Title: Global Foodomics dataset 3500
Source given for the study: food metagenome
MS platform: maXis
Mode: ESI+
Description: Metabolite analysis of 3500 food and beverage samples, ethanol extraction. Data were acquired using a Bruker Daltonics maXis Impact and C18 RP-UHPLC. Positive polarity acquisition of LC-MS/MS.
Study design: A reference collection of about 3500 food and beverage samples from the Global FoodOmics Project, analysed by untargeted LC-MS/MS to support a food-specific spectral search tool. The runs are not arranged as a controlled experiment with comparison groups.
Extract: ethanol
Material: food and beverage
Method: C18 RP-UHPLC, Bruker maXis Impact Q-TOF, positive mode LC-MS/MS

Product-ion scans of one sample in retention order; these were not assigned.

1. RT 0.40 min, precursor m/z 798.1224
Peak m/z;Relative
160.0756;1000
161.0787;141
177.1022;175
178.1057;25
622.0287;202
623.0293;31

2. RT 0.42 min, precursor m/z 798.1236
Peak m/z;Relative
160.0755;1000
161.0788;131
177.1022;174
178.1053;28
622.0286;191
623.0302;27

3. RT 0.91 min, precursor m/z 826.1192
Peak m/z;Relative
146.0580;21
188.0709;295
189.0737;37
205.0967;102
622.0285;1000
623.0319;178

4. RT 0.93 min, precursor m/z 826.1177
Peak m/z;Relative
146.0587;28
188.0704;263
189.0730;45
205.0967;126
622.0294;1000
623.0319;164

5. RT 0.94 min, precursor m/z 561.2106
Peak m/z;Relative
144.0809;34
146.0607;193
147.0638;30
159.0919;62
188.0711;1000
189.0734;131
190.0759;41
205.0963;226
206.1019;65

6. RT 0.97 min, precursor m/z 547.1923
Peak m/z;Relative
144.0800;40
146.0588;154
159.0909;81
188.0705;1000
189.0695;90
205.0970;171
365.0864;303
366.0923;51

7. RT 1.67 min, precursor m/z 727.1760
Peak m/z;Relative
257.0304;74
365.0804;61
367.0967;165
383.0656;1000
383.1297;516
384.0719;126
384.1298;95
401.0739;247
402.0712;52
727.1669;59

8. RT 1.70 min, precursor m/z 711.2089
Peak m/z;Relative
365.0832;144
366.0854;32
367.1000;1000
368.1041;159
369.1055;30
383.0726;23

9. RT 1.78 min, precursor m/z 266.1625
Peak m/z;Relative
84.0820;65
112.1119;191
123.0430;1000
124.0469;128
129.1375;65
137.0580;51
165.0546;96
222.1125;227

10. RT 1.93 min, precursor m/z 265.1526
Peak m/z;Relative
89.0388;40
117.0333;260
123.0439;28
134.0361;32
145.0281;942
146.0317;56
149.0594;253
177.0541;1000
178.0579;65

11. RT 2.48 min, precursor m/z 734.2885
Peak m/z;Relative
127.0387;26
137.0606;123
145.0487;33
179.0698;142
180.0848;25
197.0801;125
198.0838;30
376.1613;60
381.1165;1000
382.1196;63

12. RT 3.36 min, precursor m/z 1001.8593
Peak m/z;Relative
101.0713;99
105.0666;62
119.0484;61
133.0595;159
136.0743;251
137.0800;47
163.0388;1000
164.0422;55
171.0715;41
186.0842;48
198.0852;66
213.0869;93
325.0945;144
737.2283;49
922.3159;42

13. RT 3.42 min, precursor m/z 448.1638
Peak m/z;Relative
110.0353;33
123.0394;32
125.0040;35
135.0300;105
145.0238;62
151.0210;84
151.0525;31
152.0565;1000
153.0430;48
154.0363;26
163.0397;208
164.1049;62
177.0533;61
179.0529;82
181.0679;358
182.0734;40
222.0928;29
365.0492;26

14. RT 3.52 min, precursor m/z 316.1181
Peak m/z;Relative
91.0533;70
117.0337;71
119.0490;55
135.0436;232
135.1151;61
137.0564;231
145.0295;182
146.0330;50
147.1145;61
163.0390;1000
164.0422;115
238.2116;76
300.2169;115

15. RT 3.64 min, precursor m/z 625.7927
Peak m/z;Relative
85.0291;30
145.0501;46
413.9750;35
457.2065;157
457.7058;104
475.9972;35
477.9914;53
535.7617;365
536.2632;215
536.7678;78
540.0098;111
541.0090;113
544.7627;31
558.0161;42
592.3853;67
610.3948;59
616.7856;74
617.2899;33
622.0286;534
623.0332;1000
624.0347;170
625.7916;69

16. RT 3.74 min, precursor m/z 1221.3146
Peak m/z;Relative
147.0659;23
303.0500;1000
304.0530;145
305.0539;28
465.1033;129
466.1075;33
1210.5878;39

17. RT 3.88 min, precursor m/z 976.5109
Peak m/z;Relative
145.0494;22
163.0375;97
177.0537;25
255.2089;36
344.1461;21
435.2881;19
574.3748;71
575.3754;48
590.3708;23
592.3803;58
593.3870;34
634.3885;44
635.3998;26
652.4078;24
754.4282;37
815.4604;28
914.4911;29
916.4859;230
917.4974;96
918.4962;37
974.4943;90
976.5111;1000

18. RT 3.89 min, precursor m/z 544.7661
Peak m/z;Relative
85.0274;57
115.0394;84
127.0382;73
133.0498;66
145.0485;80
156.1009;53
161.1312;98
163.0605;60
255.2105;178
273.2199;76
430.3341;308
431.3327;56
448.3400;172
449.3493;85
457.2053;448
457.7095;197
458.2051;74
527.2587;79
535.7595;1000
536.2603;680
536.7674;172
544.7634;76

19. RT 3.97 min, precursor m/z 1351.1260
Peak m/z;Relative
1030.5184;40
1032.5310;23
1048.5294;30
1049.5354;21
1090.5444;43
1108.5536;22
1210.5886;194
1211.5894;116
1212.5885;52
1268.5907;31
1270.6058;1000
1271.6084;625
1272.6128;260
1273.6097;86
1274.6219;27
1300.6246;24
1301.6245;28

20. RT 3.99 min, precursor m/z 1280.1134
Peak m/z;Relative
652.4058;21
1030.5245;37
1031.5239;22
1048.5336;23
1090.5447;42
1091.5435;22
1210.5858;231
1211.5903;134
1212.5931;60
1270.6069;1000
1271.6105;684
1272.6121;291
1273.6152;89
1274.6163;26

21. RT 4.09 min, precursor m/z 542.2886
Peak m/z;Relative
85.0289;42
97.0278;45
115.0383;36
127.0384;44
145.0486;106
161.1322;74
163.0589;46
255.2105;99
273.2211;62
430.3318;222
431.3337;77
435.2727;48
448.3425;174
449.3444;68
457.2057;410
457.7073;142
458.2087;37
512.2381;35
526.7568;29
535.7606;1000
536.2618;322
536.7634;99

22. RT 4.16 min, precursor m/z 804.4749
Peak m/z;Relative
145.0510;56
255.2124;155
435.2738;195
436.2832;45
545.3461;36
577.3749;29
592.3831;800
593.3866;281
594.3959;73
610.3963;80
611.3978;85
754.4383;480
755.4432;308
756.4443;49
772.4483;1000
773.4512;581
774.4485;91

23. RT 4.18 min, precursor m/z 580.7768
Peak m/z;Relative
127.0335;49
144.0645;49
147.1169;49
159.1171;45
161.1299;88
255.2105;271
256.2148;62
273.2196;55
430.3307;78
472.2131;79
472.7188;92
490.3498;75
541.7646;87
542.2598;59
550.7684;154
551.2661;116
560.3881;119
561.3858;49
562.3802;45
578.4034;1000
579.2460;45
580.7742;77

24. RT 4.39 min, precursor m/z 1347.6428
Peak m/z;Relative
163.0601;40
273.2216;30
295.1021;74
325.1133;37
401.3413;36
415.3210;1000
416.3241;293
417.3338;106
418.3377;24
419.3520;21
577.3740;158
578.3782;55
579.3857;29
739.4288;22
1033.5204;25

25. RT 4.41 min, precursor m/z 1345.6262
Peak m/z;Relative
145.0485;22
163.0598;47
273.2213;44
295.1021;71
325.1141;38
401.3417;61
415.3211;1000
416.3241;270
417.3340;110
418.3372;24
419.3507;35
577.3735;125
578.3773;51
579.3885;31

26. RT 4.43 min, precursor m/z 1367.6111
Peak m/z;Relative
145.0494;89
163.0600;189
259.0822;82
273.2216;70
295.1024;241
325.1138;139
399.3269;115
401.3414;74
415.3221;285
416.3244;172
417.3359;1000
418.3394;289
419.3467;74
457.1518;56
577.3731;130
578.3751;81
579.3872;450
580.3912;144
711.4294;80
1329.6379;73
1330.6432;76
1367.6064;390

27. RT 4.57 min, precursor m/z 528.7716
Peak m/z;Relative
85.0287;76
115.0363;47
133.0499;94
137.0936;108
161.1340;69
165.0901;186
184.0762;49
255.2098;131
309.1316;54
416.3464;117
457.2005;146
457.7183;68
519.7587;74
520.2670;62
526.2613;67
527.2502;110
528.7726;1000

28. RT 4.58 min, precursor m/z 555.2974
Peak m/z;Relative
131.0836;79
145.0483;65
149.0944;136
161.1311;111
163.0394;46
163.1100;79
255.2125;96
273.2224;74
414.3367;87
435.2726;77
457.2062;477
457.7108;154
474.3595;83
475.3651;54
518.7534;85
519.2570;92
527.7637;1000
528.2690;394
528.7662;89
547.3638;57
548.7710;114
553.2643;47

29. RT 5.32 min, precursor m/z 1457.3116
Peak m/z;Relative
86.0973;96
116.0701;158
136.0731;42
143.1152;72
171.1136;55
187.1443;79
216.0989;48
229.1546;124
244.0903;51
272.1609;74
1381.2618;43
1381.6008;45
1418.6195;90
1418.9644;104
1419.2875;93
1419.6201;83
1419.9482;69
1420.6238;39
1451.3022;70
1451.6379;89
1451.9764;58
1457.3109;1000

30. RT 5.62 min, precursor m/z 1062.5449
Peak m/z;Relative
163.0589;71
255.2081;73
273.2219;700
274.2226;155
435.2781;114
444.3469;1000
445.3506;251
446.3564;86
606.4021;122
607.4027;70

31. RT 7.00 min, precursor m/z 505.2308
Peak m/z;Relative
124.9348;131
142.9501;61
170.9795;386
171.9825;42
198.9741;44
227.0025;80
323.1973;55
459.1873;166
505.2309;1000

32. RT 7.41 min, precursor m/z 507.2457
Peak m/z;Relative
124.9375;117
170.9791;395
227.0045;130
325.2132;67
461.2029;149
462.2109;29
479.2156;30
507.2457;1000

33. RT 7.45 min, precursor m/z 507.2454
Peak m/z;Relative
124.9371;189
142.9467;54
170.9800;522
198.9770;48
227.0059;93
245.0167;56
325.2113;72
461.2082;156
462.2107;57
479.2159;55
507.2464;1000

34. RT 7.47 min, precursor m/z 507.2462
Peak m/z;Relative
124.9379;142
142.9493;66
170.9811;285
227.0050;77
325.2133;46
461.2068;336
462.2113;83
507.2466;1000

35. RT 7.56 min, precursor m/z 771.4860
Peak m/z;Relative
304.2662;15
771.4865;1000

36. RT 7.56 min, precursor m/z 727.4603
Peak m/z;Relative
727.4597;1000

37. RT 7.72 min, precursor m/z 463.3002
Peak m/z;Relative
127.0373;41
148.9952;84
313.2732;84
337.2778;103
461.2730;47
463.3036;1000

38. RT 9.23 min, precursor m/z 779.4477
Peak m/z;Relative
149.0038;69
184.0741;107
249.1821;51
277.1816;76
317.1681;65
335.1846;72
373.2001;68
590.4458;47
635.4329;55
653.4393;1000
653.5395;44
654.4415;423
655.4453;100
671.4511;56
779.4494;854

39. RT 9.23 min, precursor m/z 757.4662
Peak m/z;Relative
137.0593;266
183.0428;45
203.1793;58
221.1930;47
231.1696;110
249.1859;231
250.1881;50
263.2360;71
277.1794;850
278.1803;245
295.1887;64
337.2746;158
338.2727;42
351.2158;108
613.4482;1000
614.4509;540
615.4471;141
631.4474;50
631.5616;49
632.4576;73
632.5769;47
637.3335;47

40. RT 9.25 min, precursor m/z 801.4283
Peak m/z;Relative
170.9771;63
481.2030;55
489.2371;62
521.1849;162
675.4138;87
801.4296;1000

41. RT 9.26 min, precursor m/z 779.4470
Peak m/z;Relative
148.9989;33
184.0727;47
277.1804;38
317.1690;63
335.1851;64
351.2141;32
373.1977;70
439.2211;25
467.2525;27
485.2659;30
499.2051;41
635.4308;28
653.4403;1000
654.4410;353
655.4440;72
671.4474;66
779.4476;719

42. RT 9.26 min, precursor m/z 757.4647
Peak m/z;Relative
111.0455;41
135.1169;41
137.0588;273
137.1319;40
138.0628;48
175.1134;29
183.0393;31
184.0716;37
203.1777;69
231.1749;148
249.1844;183
250.1877;32
277.1802;1000
278.1845;214
295.1860;44
337.2745;115
338.2778;36
351.2180;77
613.4453;789
614.4489;481
615.4498;82
631.4534;63

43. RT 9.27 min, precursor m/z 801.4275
Peak m/z;Relative
170.9767;47
339.1518;88
357.1669;139
521.1948;86
659.5963;75
675.4189;84
801.4294;1000

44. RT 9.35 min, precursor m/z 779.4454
Peak m/z;Relative
148.9948;52
184.0748;46
203.0527;67
331.1040;41
347.0938;105
452.3622;39
585.4143;44
653.4380;359
654.4362;156
777.3848;38
777.4745;1000
779.4457;236

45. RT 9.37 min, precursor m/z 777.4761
Peak m/z;Relative
148.9993;54
184.0735;74
203.0529;69
347.0961;195
349.1094;47
653.4391;157
654.4352;89
774.4955;88
775.0248;52
777.4761;1000

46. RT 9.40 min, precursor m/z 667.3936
Peak m/z;Relative
148.9968;321
311.2975;43
387.1553;60
467.2569;80
485.2657;48
519.4037;148
520.4040;45
541.3867;1000
542.3871;344
543.3906;59
559.3964;105
560.4091;42
667.3955;683

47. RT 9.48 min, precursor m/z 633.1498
Peak m/z;Relative
223.0591;28
285.0080;36
299.0640;34
301.0572;21
356.0616;31
357.0724;53
633.1496;1000

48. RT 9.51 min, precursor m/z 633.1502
Peak m/z;Relative
633.1499;1000

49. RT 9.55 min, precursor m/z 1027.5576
Peak m/z;Relative
681.3480;54
721.3386;26
959.5705;1000
960.5749;587
961.5741;255
1025.7302;48

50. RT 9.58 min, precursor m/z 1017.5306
Peak m/z;Relative
681.3424;45
959.5680;1000
960.5789;545
961.5787;186

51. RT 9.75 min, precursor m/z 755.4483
Peak m/z;Relative
148.9964;84
208.8883;36
261.2192;36
277.1849;46
313.2708;44
317.1692;39
335.1797;65
336.1857;43
373.2011;56
629.4399;1000
630.4444;402
631.4450;55
631.5623;77
632.5788;42
647.4465;64
648.4570;64
752.5247;54
755.4456;649

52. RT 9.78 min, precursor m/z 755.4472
Peak m/z;Relative
148.9972;62
277.1789;60
317.1781;43
335.1832;73
351.2165;40
352.2202;23
373.1974;79
391.2164;39
443.2566;25
461.2632;28
499.2021;28
611.4294;39
626.5174;30
629.4402;1000
630.4406;404
631.4512;76
631.5672;47
632.4417;24
647.4500;101
648.4653;37
752.5253;28
755.4479;753

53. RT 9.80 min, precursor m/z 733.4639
Peak m/z;Relative
111.0429;55
137.0597;323
193.1227;41
231.1723;134
249.1842;198
250.1919;47
277.1802;890
278.1824;182
295.1902;90
313.2755;105
351.2141;118
589.4452;1000
590.4483;323
591.4515;113
607.4590;101

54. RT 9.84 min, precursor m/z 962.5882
Peak m/z;Relative
681.3489;58
683.3687;100
962.5905;1000

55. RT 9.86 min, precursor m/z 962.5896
Peak m/z;Relative
681.3470;80
682.3494;23
683.3641;79
684.3552;25
736.5342;23
799.5333;18
962.5894;1000

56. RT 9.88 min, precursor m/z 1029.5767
Peak m/z;Relative
723.3627;54
736.5328;241
737.5329;151
961.5845;1000
962.5892;651
963.5914;222

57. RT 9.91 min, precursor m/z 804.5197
Peak m/z;Relative
736.5320;1000
737.5377;631
738.5341;144
739.5526;30
758.5273;46
801.5433;56
802.5488;48

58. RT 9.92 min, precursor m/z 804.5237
Peak m/z;Relative
489.2386;43
736.5334;1000
737.5391;543
738.5392;101
801.5429;108
802.5425;68

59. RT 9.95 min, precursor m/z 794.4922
Peak m/z;Relative
736.5364;1000
737.5374;462
738.5402;112
739.5504;24

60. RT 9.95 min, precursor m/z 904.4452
Peak m/z;Relative
736.5347;1000
737.5430;431
738.5366;115
773.4989;44

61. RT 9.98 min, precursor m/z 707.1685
Peak m/z;Relative
707.1686;1000
707.4782;48

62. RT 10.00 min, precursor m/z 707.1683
Peak m/z;Relative
355.0683;22
707.1674;1000

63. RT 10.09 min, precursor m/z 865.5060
Peak m/z;Relative
519.2990;104
520.3008;40
559.3025;27
797.5161;1000
798.5203;607
799.5256;164
800.5224;31
819.4965;38
820.5056;23
862.7319;22
